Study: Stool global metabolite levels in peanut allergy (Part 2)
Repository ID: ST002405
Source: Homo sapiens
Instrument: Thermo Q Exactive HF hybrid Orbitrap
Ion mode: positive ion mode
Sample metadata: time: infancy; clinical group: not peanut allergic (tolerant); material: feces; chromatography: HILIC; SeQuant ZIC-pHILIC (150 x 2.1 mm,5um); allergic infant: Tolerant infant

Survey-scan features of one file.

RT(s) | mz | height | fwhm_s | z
181 | 272.257 | 1.2e5 | 13 | -
181 | 308.220 | 1.1e5 | 11 | -
181 | 337.236 | 8.8e4 | 15 | -
182 | 330.265 | 5.6e5 | 16 | -
182 | 215.158 | 2.7e5 | 15 | -
182 | 293.212 | 1.9e5 | 11 | -
182 | 513.317 | 1.7e5 | 6 | -
182 | 299.259 | 1.7e5 | 20 | -
182 | 528.666 | 1.6e5 | 23 | -
182 | 302.233 | 1.3e5 | 11 | -
182 | 892.540 | 1.2e5 | 18 | -
182 | 270.185 | 1.0e5 | 16 | -
182 | 272.259 | 1.0e5 | 14 | -
182 | 119.049 | 9.8e4 | 15 | -
182 | 286.274 | 9.3e4 | 13 | -
184 | 313.237 | 6.4e5 | 14 | 1
184 | 295.180 | 5.9e5 | 16 | 1
184 | 194.141 | 4.1e5 | 10 | -
184 | 557.010 | 3.7e5 | 18 | -
184 | 586.694 | 3.6e5 | 23 | -
184 | 258.206 | 3.4e5 | 13 | -
184 | 246.149 | 2.6e5 | 15 | -
184 | 228.196 | 2.4e5 | 15 | -
184 | 319.192 | 2.2e5 | 18 | -
184 | 311.223 | 2.0e5 | 25 | -
184 | 848.513 | 1.9e5 | 25 | 2
184 | 272.128 | 1.6e5 | 16 | -
184 | 127.112 | 1.3e5 | 9 | -
184 | 587.036 | 1.3e5 | 11 | 3
184 | 260.077 | 1.3e5 | 6 | -
184 | 550.345 | 1.3e5 | 10 | -
184 | 550.339 | 1.2e5 | 14 | -
184 | 244.185 | 1.2e5 | 15 | -
184 | 191.165 | 1.2e5 | 6 | -
184 | 467.301 | 1.2e5 | 20 | -
184 | 334.296 | 1.2e5 | 13 | -
184 | 489.312 | 1.2e5 | 20 | -
184 | 314.240 | 1.0e5 | 10 | -
184 | 298.247 | 9.8e4 | 16 | -
184 | 91.055 | 9.0e4 | 21 | -
